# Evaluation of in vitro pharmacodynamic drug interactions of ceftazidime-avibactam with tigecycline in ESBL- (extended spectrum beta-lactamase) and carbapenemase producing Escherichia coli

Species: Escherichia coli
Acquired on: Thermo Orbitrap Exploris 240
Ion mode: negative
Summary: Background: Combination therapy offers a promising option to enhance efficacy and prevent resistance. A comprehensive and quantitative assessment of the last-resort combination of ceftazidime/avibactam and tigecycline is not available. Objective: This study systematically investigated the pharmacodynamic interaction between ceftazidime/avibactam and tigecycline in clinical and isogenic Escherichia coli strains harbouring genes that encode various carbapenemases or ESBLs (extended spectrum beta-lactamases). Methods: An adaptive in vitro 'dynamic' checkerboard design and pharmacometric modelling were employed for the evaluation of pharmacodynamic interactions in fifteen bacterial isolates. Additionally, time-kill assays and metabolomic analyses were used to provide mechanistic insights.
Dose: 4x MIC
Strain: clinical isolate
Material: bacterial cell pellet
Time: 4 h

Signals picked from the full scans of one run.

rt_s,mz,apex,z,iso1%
536,223.065,3.0e5,-,-
536,225.024,7.0e5,-,-
536,117.258,2.7e5,-,-
537,304.952,5.6e5,-,-
537,468.894,3.1e5,-,-
537,358.995,2.8e5,-,-
537,551.042,1.4e6,-,-
537,96.758,4.0e5,-,-
537,509.021,2.5e5,-,-
538,283.029,5.3e5,-,-
538,334.050,4.9e5,-,-
538,223.013,4.3e5,-,-
538,498.055,3.9e5,-,-
538,222.974,2.2e5,-,-
539,338.057,1.0e6,-,-
539,584.065,8.7e5,-,-
539,748.071,4.1e5,-,-
539,662.061,3.5e5,-,-
539,282.976,2.8e5,-,-
539,141.041,1.2e6,-,-
539,170.044,9.1e5,-,-
539,666.068,5.1e5,-,-
539,143.024,2.8e5,-,-
539,850.024,2.3e5,-,-
539,117.258,2.2e5,-,-
539,276.992,2.1e5,-,-
540,420.060,1.3e6,1,12
540,502.063,1.1e6,-,-
540,256.054,4.7e5,-,-
540,656.996,3.0e5,-,-
540,580.058,2.5e5,-,-
540,469.163,2.4e5,-,-
541,92.048,1.4e6,-,-
541,196.994,5.5e5,-,-
541,88.040,5.4e5,-,-
541,416.053,4.3e5,-,-
541,390.001,3.2e5,-,-
541,574.993,2.1e5,-,-
541,172.958,3.2e5,-,-
541,140.972,2.2e5,-,-
541,307.998,1.7e5,-,-
542,141.040,1.6e6,-,-
542,143.992,1.0e6,-,-
542,305.035,7.3e5,-,-
542,567.006,6.6e5,-,-
542,345.016,2.6e5,-,-
542,223.066,2.0e5,-,-
542,119.073,1.3e5,-,-
542,305.041,1.5e5,-,-
543,320.997,4.4e5,-,-
543,529.038,1.4e5,-,-
543,143.024,1.4e5,-,-
543,222.975,1.1e5,-,-
544,649.009,4.3e5,-,-
544,112.986,1.6e5,-,-
544,568.009,1.3e5,-,-
544,410.988,1.1e5,-,-
544,405.087,4.2e5,-,-
544,569.093,2.0e5,-,-
544,651.095,1.4e5,-,-
544,141.030,1.1e5,-,-
545,241.081,1.8e6,1,10
545,159.078,1.7e6,-,-
545,61.988,1.5e6,-,-
545,323.084,4.2e5,-,-
545,487.090,3.7e5,-,-
545,142.023,2.0e5,-,-
545,738.999,1.9e5,-,-
545,552.990,1.6e5,-,-
545,545.015,1.5e5,-,-
545,813.014,1.2e5,-,-
545,111.020,8.9e4,-,-
545,403.000,7.8e5,1,11
545,427.019,3.1e5,-,-
545,381.010,2.5e5,-,-
545,244.055,2.5e5,-,-
545,472.004,2.2e5,-,-
545,492.991,2.0e5,-,-
545,305.097,1.5e5,-,-
545,140.973,8.4e4,-,-
545,733.099,8.1e4,-,-
547,304.131,1.7e5,-,-
547,451.080,1.5e5,-,-
547,170.092,1.1e5,-,-
547,130.087,7.7e4,-,-
547,614.082,4.6e5,1,15
547,440.998,2.2e5,-,-
547,269.212,1.8e5,-,-
547,605.004,1.2e5,-,-
548,61.988,1.3e6,-,-
548,696.085,3.1e5,-,-
548,203.029,1.9e5,-,-
548,778.088,1.7e5,-,-
548,518.064,1.1e5,-,-
548,304.952,9.8e4,-,-
548,82.003,8.7e4,-,-
548,349.122,8.0e4,-,-
549,450.077,1.2e6,-,-
549,364.061,1.5e5,-,-
549,282.057,1.2e5,-,-
549,207.042,1.7e6,-,-
549,368.074,1.3e6,1,7
549,267.118,1.2e6,-,-
549,286.071,1.0e6,-,-
549,116.973,6.2e5,-,-
549,121.061,2.5e5,-,-
549,263.105,2.1e5,-,-
549,266.115,1.8e5,-,-
549,860.091,8.6e4,-,-
550,532.080,8.2e5,1,9
550,200.054,5.6e5,-,-
550,118.051,3.6e5,-,-
550,190.052,2.7e5,-,-
550,354.058,1.6e5,-,-
550,446.064,1.4e5,-,-
550,285.067,1.2e5,-,-
550,367.071,1.1e5,-,-
550,600.067,1.0e5,-,-
550,449.073,9.3e4,-,-
550,436.061,1.6e5,-,-
550,180.023,1.2e5,-,-
551,203.064,3.3e5,-,-
551,76.032,2.5e5,-,-
551,206.039,1.3e5,-,-
552,121.089,1.6e5,-,-
552,282.252,8.0e4,-,-
552,124.052,7.6e4,-,-
554,99.006,7.8e4,-,-
554,253.145,1.0e5,-,-
554,221.155,1.0e5,-,-
555,141.041,4.3e5,-,-
555,266.074,1.4e5,-,-
556,258.182,1.4e5,-,-
556,305.035,1.1e5,-,-
557,119.017,6.5e5,-,-
557,352.213,2.2e5,-,-
557,143.992,7.7e5,-,-
557,375.179,1.1e5,-,-
558,167.033,1.2e5,-,-
558,470.988,1.1e5,-,-
558,688.491,9.8e4,-,-
559,141.014,4.9e5,-,-
559,179.038,4.9e5,-,-
559,85.030,3.7e5,-,-
559,294.179,1.1e5,-,-
559,245.043,8.0e4,-,-
559,448.150,7.7e4,-,-
559,307.068,2.9e5,-,-
559,222.030,2.4e5,-,-
559,303.034,1.4e5,-,-
560,61.988,2.0e6,-,-
560,73.030,4.1e5,-,-
560,367.089,2.1e5,-,-
560,85.030,3.7e5,-,-
560,141.040,3.5e5,-,-
560,106.041,1.6e5,-,-
560,297.244,1.2e5,-,-
561,323.045,3.8e5,-,-
561,235.121,9.1e4,-,-
562,493.085,1.0e5,1,24
562,65.015,1.6e5,-,-
562,203.023,1.0e5,-,-
563,146.966,6.4e5,-,-
563,140.995,2.8e5,-,-
563,425.059,9.9e4,1,18
563,234.976,8.8e4,-,-
566,119.017,5.7e5,-,-
567,89.024,3.9e5,-,-
568,73.030,3.7e5,-,-
568,137.105,2.0e5,-,-
570,140.995,1.9e5,-,-
570,134.047,1.0e5,-,-
570,169.056,8.1e4,-,-
572,129.976,1.8e5,-,-
572,251.059,8.0e4,-,-
574,83.025,5.2e5,-,-
574,141.040,2.0e5,1,5
575,116.973,2.5e5,-,-
575,202.026,9.9e4,-,-
576,61.018,2.1e6,-,-
576,86.000,7.7e4,-,-
577,83.025,5.0e5,-,-
577,61.018,2.1e6,-,-
577,142.020,1.3e6,-,-
578,217.003,6.6e5,1,9
578,65.015,1.4e5,-,-
579,156.991,7.9e5,-,-
579,141.013,2.3e5,-,-
579,140.994,1.6e5,-,-
581,73.030,3.8e5,-,-
582,141.041,1.3e5,-,-
582,106.041,1.2e5,-,-
582,140.995,1.4e5,-,-
583,141.013,1.9e5,-,-
584,121.944,8.0e4,-,-
584,77.029,7.6e5,-,-
584,74.025,2.1e5,-,-
585,141.040,1.5e5,-,-
585,174.002,8.2e4,-,-
586,159.002,7.7e4,-,-
587,61.018,1.9e6,-,-
587,320.048,1.4e5,-,-
587,83.025,5.8e5,-,-
587,159.032,4.3e5,-,-
587,162.006,2.9e5,-,-
587,122.065,2.8e5,-,-
587,293.029,1.0e5,-,-
587,323.038,7.9e4,-,-
588,77.029,1.7e6,-,-
588,74.025,4.7e5,1,3
588,119.947,2.3e5,-,-
588,388.074,1.1e5,-,-
588,154.948,8.1e4,-,-
589,61.018,2.0e6,-,-
589,89.024,4.0e5,-,-
589,172.958,3.1e5,-,-
589,156.028,9.9e4,-,-
590,142.020,7.9e5,-,-
590,180.924,1.2e5,-,-
590,61.018,2.1e6,-,-
590,74.025,3.7e5,-,-
590,111.020,8.4e4,-,-
592,230.040,3.4e5,1,5
593,145.062,5.8e5,1,6
594,73.030,4.1e5,-,-
594,227.065,2.2e5,1,8
594,179.056,2.4e5,1,7
595,61.018,2.1e6,-,-
596,61.018,2.0e6,-,-
597,136.863,8.3e4,-,-
597,134.865,1.7e5,-,-
598,132.868,3.3e5,-,-
600,61.018,2.0e6,-,-
600,130.992,9.3e4,-,-
601,125.043,3.2e5,1,5
601,141.040,8.6e4,-,-
601,284.136,8.5e4,-,-
602,134.866,1.1e5,-,-
603,61.018,2.1e6,-,-
604,142.020,6.1e5,-,-
604,141.021,1.0e5,-,-
606,61.018,1.9e6,-,-
606,83.025,4.1e5,-,-
606,203.023,9.5e4,-,-
606,136.863,8.6e4,-,-
606,108.043,1.4e6,-,-
608,251.077,1.3e5,1,12
608,354.052,7.8e4,-,-
609,272.049,9.2e4,-,-
609,160.082,1.9e6,-,-
609,245.060,4.5e5,-,-
609,278.001,1.1e5,-,-
610,239.074,9.7e5,-,-
610,190.046,8.2e5,1,3
610,77.029,5.2e5,-,-
610,166.001,1.8e5,-,-
610,291.114,1.7e5,-,-
610,107.039,1.2e5,-,-
610,282.008,1.1e5,-,-
611,250.982,1.3e5,-,-
611,154.062,9.7e4,-,-
611,61.018,2.0e6,-,-
611,73.030,3.9e5,-,-
614,235.974,1.3e5,-,-
614,259.130,1.0e5,1,18
615,232.925,1.1e5,-,-
616,61.018,2.0e6,-,-
616,106.041,1.3e5,-,-
618,61.018,2.0e6,-,-
618,321.050,1.6e5,1,17
618,155.002,3.2e5,-,-
619,61.018,2.0e6,-,-
622,242.086,1.1e5,-,-
623,377.092,9.8e4,-,-
623,89.024,3.5e5,-,-
623,132.868,3.1e5,-,-
625,116.973,1.0e5,-,-
626,61.018,1.9e6,-,-
626,155.002,3.4e5,-,-
627,588.100,1.9e5,1,20
628,65.015,1.7e5,-,-
628,136.863,8.1e4,-,-
629,61.018,1.9e6,-,-
629,131.035,1.9e5,-,-
629,259.130,1.2e5,1,15
630,256.130,3.6e5,1,12
631,61.018,2.0e6,-,-
634,61.018,1.9e6,-,-
635,155.002,3.7e5,-,-
635,83.025,2.9e5,-,-
636,73.030,4.1e5,-,-
639,61.018,2.0e6,-,-
639,132.868,2.9e5,-,-
639,245.114,1.1e5,1,12
641,116.973,1.2e5,-,-
646,61.018,1.9e6,-,-
646,131.035,2.4e5,-,-
647,179.038,1.3e5,-,-
648,155.002,4.0e5,-,-
648,116.929,3.3e5,-,-
648,142.020,3.0e5,-,-
648,330.061,1.7e5,1,11
651,61.018,1.9e6,-,-
651,83.025,3.4e5,-,-
652,89.024,3.4e5,-,-
653,61.018,2.0e6,-,-
654,73.030,3.9e5,-,-
654,119.017,2.1e5,-,-
655,155.002,4.2e5,-,-
656,410.564,3.5e5,2,28
656,134.895,3.4e5,-,-
657,61.018,2.0e6,-,-
657,116.929,4.2e5,-,-
658,245.114,4.3e5,1,11
658,60.020,7.7e4,-,-
659,134.895,4.0e5,-,-
659,288.120,3.1e5,1,13
660,61.018,2.0e6,-,-
661,116.929,4.2e5,-,-
661,131.035,3.9e5,1,6
661,132.868,2.6e5,-,-
661,249.055,3.3e5,1,8
662,155.002,4.3e5,-,-
663,127.001,3.9e5,-,-
664,116.973,1.1e5,-,-
666,73.030,4.2e5,-,-
666,276.023,3.4e5,-,-
669,134.895,7.7e5,-,-
669,89.024,3.4e5,-,-
669,61.018,2.0e6,-,-
670,272.883,1.4e5,-,-
670,278.019,1.3e5,-,-
671,160.082,7.9e5,-,-
671,116.929,5.1e5,-,-
671,208.935,1.6e5,-,-
671,432.044,9.0e4,-,-
671,210.932,7.6e4,-,-
672,350.041,9.4e4,-,-
672,366.015,8.6e4,-,-
673,65.015,1.9e5,-,-
673,410.062,1.4e5,-,-
674,679.105,9.1e4,-,-
674,673.098,7.9e4,1,38
674,430.194,1.2e5,-,-
675,657.124,1.5e5,1,32
675,651.116,1.4e5,1,30
676,328.059,1.7e6,1,11
676,613.160,9.2e5,1,24
676,635.142,6.3e5,1,25
676,344.033,5.2e5,1,8
676,254.078,1.2e5,-,-
676,406.002,1.1e6,1,13
676,653.139,1.0e6,1,24
676,272.089,7.4e5,1,9
676,307.074,7.4e5,-,-
676,288.066,2.3e5,1,19
676,76.520,2.1e5,-,-
676,325.991,1.9e5,-,-
676,347.053,1.3e5,-,-
676,191.020,9.9e4,-,-
676,309.039,8.0e4,-,-
676,304.061,8.0e4,-,-
676,424.033,7.7e4,-,-
677,73.030,4.4e5,1,5
677,675.121,2.2e5,1,27
677,256.130,8.5e4,-,-
677,404.008,7.6e4,-,-
677,245.114,1.2e6,1,11
677,134.895,1.1e6,-,-
677,155.002,5.5e5,-,-
677,179.038,1.9e5,-,-
677,187.025,1.2e5,-,-
677,332.146,1.1e5,-,-
677,697.103,8.9e4,-,-
677,159.939,8.2e4,-,-
678,428.059,2.9e5,1,16
678,306.002,1.7e5,-,-
678,309.109,9.1e4,-,-
678,444.033,8.5e4,-,-
679,664.117,1.0e5,1,24
680,61.018,2.1e6,-,-
681,134.047,8.7e4,-,-
681,169.877,7.1e5,-,-
681,160.912,2.7e5,-,-
681,158.912,2.6e5,-,-
681,171.874,2.1e5,-,-
681,106.041,1.6e5,-,-
681,208.935,1.5e5,-,-
681,272.883,1.3e5,-,-
681,235.954,7.7e4,-,-
682,146.966,7.6e5,-,-
682,167.878,7.3e5,-,-
682,169.875,2.1e5,-,-
682,250.981,8.7e4,-,-
682,116.929,5.7e5,-,-
682,151.063,2.0e5,-,-
684,123.902,1.8e5,-,-
684,125.900,8.4e4,-,-
684,134.895,1.6e6,-,-
684,165.019,3.6e5,-,-
